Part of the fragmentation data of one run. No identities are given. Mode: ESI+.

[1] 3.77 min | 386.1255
| m/z | rel. int. |
|---|---|
| 386.1255 | 999 |
| 331.0944 | 64 |
| 321.0702 | 86 |
| 318.8907 | 67 |
| 298.8931 | 83 |
| 267.1887 | 115 |
| 248.0113 | 58 |
| 244.8604 | 77 |
| 229.0712 | 77 |
| 218.0669 | 67 |
| 217.0687 | 58 |
| 170.0314 | 80 |
| 142.0779 | 102 |
| 120.0729 | 77 |

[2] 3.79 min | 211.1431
| m/z | rel. int. |
|---|---|
| 211.1412 | 999 |
| 193.0111 | 86 |
| 183.1455 | 190 |
| 174.0749 | 105 |
| 173.0150 | 82 |
| 168.1571 | 89 |
| 166.1239 | 268 |
| 154.0774 | 233 |
| 148.1105 | 101 |
| 140.0504 | 62 |
| 123.0913 | 101 |
| 114.0860 | 86 |
| 86.0977 | 194 |
| 74.9292 | 70 |

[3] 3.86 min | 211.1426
| m/z | rel. int. |
|---|---|
| 211.1410 | 999 |
| 195.0746 | 114 |
| 194.1176 | 86 |
| 183.1488 | 250 |
| 168.9784 | 100 |
| 165.0249 | 91 |
| 125.0954 | 127 |
| 90.8997 | 73 |
| 86.0956 | 268 |

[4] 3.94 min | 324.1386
| m/z | rel. int. |
|---|---|
| 324.1389 | 891 |
| 299.0886 | 133 |
| 279.1227 | 194 |
| 278.1432 | 119 |
| 277.1415 | 762 |
| 271.2213 | 129 |
| 268.0879 | 126 |
| 255.1589 | 198 |
| 228.0634 | 122 |
| 155.0289 | 999 |
| 135.0743 | 187 |
| 124.1188 | 119 |
| 123.1153 | 323 |
| 81.0663 | 147 |

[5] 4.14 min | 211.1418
| m/z | rel. int. |
|---|---|
| 211.1406 | 999 |
| 192.0706 | 69 |
| 187.0701 | 54 |
| 183.0981 | 61 |
| 168.1427 | 51 |
| 164.9759 | 31 |
| 159.0238 | 31 |
| 156.1587 | 59 |
| 154.0742 | 115 |
| 138.1267 | 99 |
| 131.9206 | 51 |
| 125.9882 | 48 |
| 86.0950 | 196 |

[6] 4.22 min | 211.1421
| m/z | rel. int. |
|---|---|
| 211.1407 | 999 |
| 200.1493 | 89 |
| 193.0552 | 51 |
| 186.9585 | 46 |
| 184.9902 | 68 |
| 168.9811 | 81 |
| 154.0706 | 76 |
| 152.0690 | 81 |
| 143.0522 | 87 |
| 142.0107 | 65 |
| 98.0587 | 103 |
| 88.9057 | 84 |
| 87.0979 | 54 |
| 86.0964 | 154 |

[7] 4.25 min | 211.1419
| m/z | rel. int. |
|---|---|
| 211.1416 | 999 |
| 204.9019 | 51 |
| 194.9013 | 94 |
| 187.9615 | 73 |
| 186.9342 | 111 |
| 183.1486 | 176 |
| 183.0919 | 77 |
| 149.9325 | 77 |
| 143.9962 | 90 |
| 131.9297 | 99 |
| 125.9850 | 94 |
| 98.0572 | 146 |
| 86.0894 | 309 |

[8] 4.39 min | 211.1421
| m/z | rel. int. |
|---|---|
| 211.1414 | 999 |
| 195.1150 | 111 |
| 171.0755 | 104 |
| 169.0184 | 52 |
| 149.9369 | 62 |
| 143.9961 | 49 |
| 136.0094 | 91 |
| 133.0677 | 68 |
| 124.9909 | 72 |
| 124.0988 | 78 |
| 107.0835 | 59 |
| 98.0613 | 75 |
| 86.0936 | 146 |

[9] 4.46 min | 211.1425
| m/z | rel. int. |
|---|---|
| 211.1405 | 999 |
| 186.9224 | 82 |
| 185.0654 | 78 |
| 184.1474 | 98 |
| 176.9810 | 133 |
| 168.9133 | 66 |
| 154.0724 | 156 |
| 149.9397 | 105 |
| 125.9856 | 129 |
| 114.0908 | 101 |
| 86.0962 | 250 |
| 85.0640 | 94 |
| 85.0318 | 90 |
| 84.9596 | 109 |

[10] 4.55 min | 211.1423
| m/z | rel. int. |
|---|---|
| 211.1414 | 999 |
| 183.1690 | 111 |
| 169.0987 | 77 |
| 168.9164 | 56 |
| 168.1364 | 115 |
| 167.1749 | 111 |
| 138.1138 | 111 |
| 127.9849 | 94 |
| 125.9849 | 125 |
| 86.0949 | 115 |

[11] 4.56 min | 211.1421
| m/z | rel. int. |
|---|---|
| 211.1414 | 999 |
| 181.9182 | 66 |
| 175.0368 | 145 |
| 155.0749 | 56 |
| 154.0623 | 89 |
| 147.0349 | 59 |
| 140.1429 | 122 |
| 136.1025 | 66 |
| 132.0318 | 62 |
| 122.0861 | 59 |
| 115.0362 | 82 |
| 113.0250 | 56 |
| 98.0640 | 72 |
| 95.0815 | 82 |

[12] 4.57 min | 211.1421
| m/z | rel. int. |
|---|---|
| 211.1409 | 999 |
| 208.0183 | 51 |
| 192.1011 | 51 |
| 186.8233 | 51 |
| 169.0947 | 49 |
| 168.0543 | 45 |
| 167.1531 | 42 |
| 154.0701 | 42 |
| 148.0017 | 47 |
| 140.1410 | 47 |
| 139.0850 | 45 |
| 138.1248 | 45 |
| 98.0570 | 107 |
| 86.0951 | 113 |

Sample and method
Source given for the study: Homo sapiens
MS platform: maXis
Preparation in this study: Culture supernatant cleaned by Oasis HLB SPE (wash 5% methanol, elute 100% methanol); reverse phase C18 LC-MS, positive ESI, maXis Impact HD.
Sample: extract: SPE, 100% methanol elution; material: culture supernatant; medium: brain heart infusion broth; setting: anaerobic; method: C18 reverse phase, positive ESI, maXis Impact HD; strain: Clostridiales sp. OBRC5-5
Study: HMP cultures full set
Tags: bacteria, cultures, gut
